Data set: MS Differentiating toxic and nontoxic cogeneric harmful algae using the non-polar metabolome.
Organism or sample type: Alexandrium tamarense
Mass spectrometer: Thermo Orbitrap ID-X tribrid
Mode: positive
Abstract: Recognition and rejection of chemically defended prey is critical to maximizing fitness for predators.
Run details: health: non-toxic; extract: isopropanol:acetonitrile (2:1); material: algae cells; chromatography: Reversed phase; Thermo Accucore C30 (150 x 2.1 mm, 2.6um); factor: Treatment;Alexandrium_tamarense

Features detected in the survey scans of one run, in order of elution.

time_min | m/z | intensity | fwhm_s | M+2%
4.39 | 879.563 | 4.2e5 | 4 | -
4.39 | 786.603 | 4.0e5 | 6 | -
4.39 | 458.420 | 3.7e5 | 7 | -
4.39 | 707.544 | 3.6e5 | 3 | -
4.39 | 562.483 | 3.0e5 | 10 | -
4.39 | 871.471 | 2.9e5 | 3 | -
4.40 | 715.566 | 2.3e6 | 4 | 11
4.40 | 800.619 | 9.5e5 | 5 | -
4.40 | 1443.048 | 4.8e5 | 3 | 39
4.40 | 774.548 | 4.0e5 | 6 | -
4.40 | 674.536 | 3.8e5 | 4 | -
4.41 | 894.682 | 1.3e6 | 4 | 17
4.41 | 173.448 | 4.7e5 | 4 | -
4.41 | 744.556 | 3.8e5 | 6 | -
4.42 | 545.456 | 1.3e6 | 6 | -
4.42 | 1325.003 | 7.7e5 | 5 | 39
4.42 | 653.436 | 2.8e5 | 4 | -
4.42 | 361.222 | 2.8e5 | 9 | -
4.43 | 391.284 | 2.1e6 | 48 | -
4.43 | 1297.956 | 1.7e6 | 5 | 50
4.43 | 563.467 | 1.5e6 | 6 | -
4.43 | 932.661 | 6.8e5 | 4 | -
4.43 | 965.600 | 5.9e5 | 5 | -
4.43 | 1303.021 | 3.5e5 | 5 | -
4.43 | 335.258 | 3.4e5 | 6 | -
4.43 | 1016.755 | 3.4e5 | 3 | -
4.43 | 753.477 | 3.3e5 | 6 | -
4.44 | 592.650 | 1.8e6 | 4 | 10
4.44 | 608.525 | 1.5e6 | 5 | -
4.44 | 371.316 | 9.8e5 | 17 | -
4.44 | 677.619 | 6.9e5 | 3 | -
4.44 | 1002.739 | 5.0e5 | 4 | 34
4.44 | 691.635 | 3.7e5 | 4 | -
4.45 | 569.435 | 2.4e6 | 4 | 12
4.45 | 540.535 | 4.5e5 | 7 | -
4.45 | 670.556 | 4.4e5 | 3 | -
4.45 | 1147.909 | 2.3e6 | 4 | 30
4.45 | 761.677 | 1.1e6 | 4 | 18
4.45 | 1180.021 | 7.6e5 | 4 | -
4.45 | 656.540 | 7.0e5 | 3 | -
4.45 | 635.572 | 5.5e5 | 4 | -
4.45 | 601.423 | 4.9e5 | 5 | -
4.45 | 848.624 | 4.2e5 | 3 | -
4.45 | 920.697 | 3.6e5 | 5 | -
4.46 | 494.566 | 1.2e6 | 4 | -
4.46 | 733.645 | 8.6e5 | 5 | 13
4.46 | 1174.956 | 8.3e5 | 4 | 36
4.46 | 370.355 | 5.8e5 | 5 | -
4.46 | 774.573 | 5.2e5 | 4 | -
4.46 | 749.533 | 3.4e5 | 6 | -
4.47 | 771.573 | 1.8e6 | 4 | -
4.47 | 369.352 | 1.2e6 | 6 | -
4.47 | 706.541 | 5.7e5 | 4 | -
4.47 | 607.505 | 4.9e5 | 3 | -
4.47 | 577.519 | 3.9e5 | 6 | -
4.47 | 941.527 | 3.6e5 | 4 | -
4.48 | 1567.116 | 5.4e5 | 4 | 53
4.48 | 691.562 | 4.6e5 | 3 | -
4.48 | 554.493 | 3.0e5 | 4 | -
4.48 | 907.522 | 3.0e5 | 9 | -
4.48 | 1214.823 | 2.9e5 | 4 | -
4.49 | 802.610 | 8.0e5 | 4 | -
4.49 | 1365.055 | 6.0e5 | 4 | 60
4.49 | 819.513 | 6.0e5 | 4 | -
4.49 | 661.480 | 5.9e5 | 3 | -
4.49 | 851.564 | 5.6e5 | 3 | -
4.49 | 338.342 | 4.9e5 | 9 | -
4.49 | 1202.003 | 3.8e5 | 3 | -
4.50 | 656.525 | 1.9e6 | 4 | 17
4.50 | 606.509 | 1.1e6 | 3 | -
4.50 | 1197.924 | 5.6e5 | 3 | 41
4.50 | 611.465 | 4.9e5 | 3 | -
4.50 | 1100.678 | 3.9e5 | 5 | -
4.50 | 618.509 | 3.5e5 | 5 | -
4.51 | 846.609 | 1.2e6 | 4 | -
4.51 | 668.525 | 8.2e5 | 4 | -
4.51 | 1224.972 | 7.3e5 | 3 | 33
4.51 | 592.494 | 4.0e5 | 3 | -
4.51 | 694.541 | 3.3e5 | 4 | -
4.51 | 873.607 | 3.1e5 | 7 | -
4.51 | 809.589 | 3.0e5 | 9 | -
4.52 | 657.520 | 9.0e5 | 7 | -
4.53 | 313.274 | 6.0e5 | 6 | -
4.53 | 1099.675 | 5.2e5 | 6 | -
4.53 | 587.467 | 4.6e5 | 6 | -
4.53 | 1009.626 | 3.3e5 | 6 | -
4.53 | 824.608 | 2.8e5 | 3 | -
4.54 | 595.472 | 2.9e6 | 4 | 9
4.54 | 651.439 | 2.5e6 | 5 | 11
4.54 | 1221.924 | 2.2e6 | 5 | 40
4.54 | 311.237 | 6.2e5 | 4 | -
4.54 | 725.518 | 5.3e5 | 5 | -
4.54 | 687.496 | 5.2e5 | 4 | -
4.54 | 477.478 | 3.6e5 | 7 | -
4.55 | 682.541 | 2.5e6 | 4 | 11
4.55 | 385.274 | 7.5e5 | 5 | -
4.55 | 173.448 | 7.0e5 | 6 | -
4.55 | 569.456 | 5.8e5 | 4 | -
4.55 | 1463.092 | 5.0e5 | 3 | 55
4.55 | 1363.061 | 4.0e5 | 3 | -
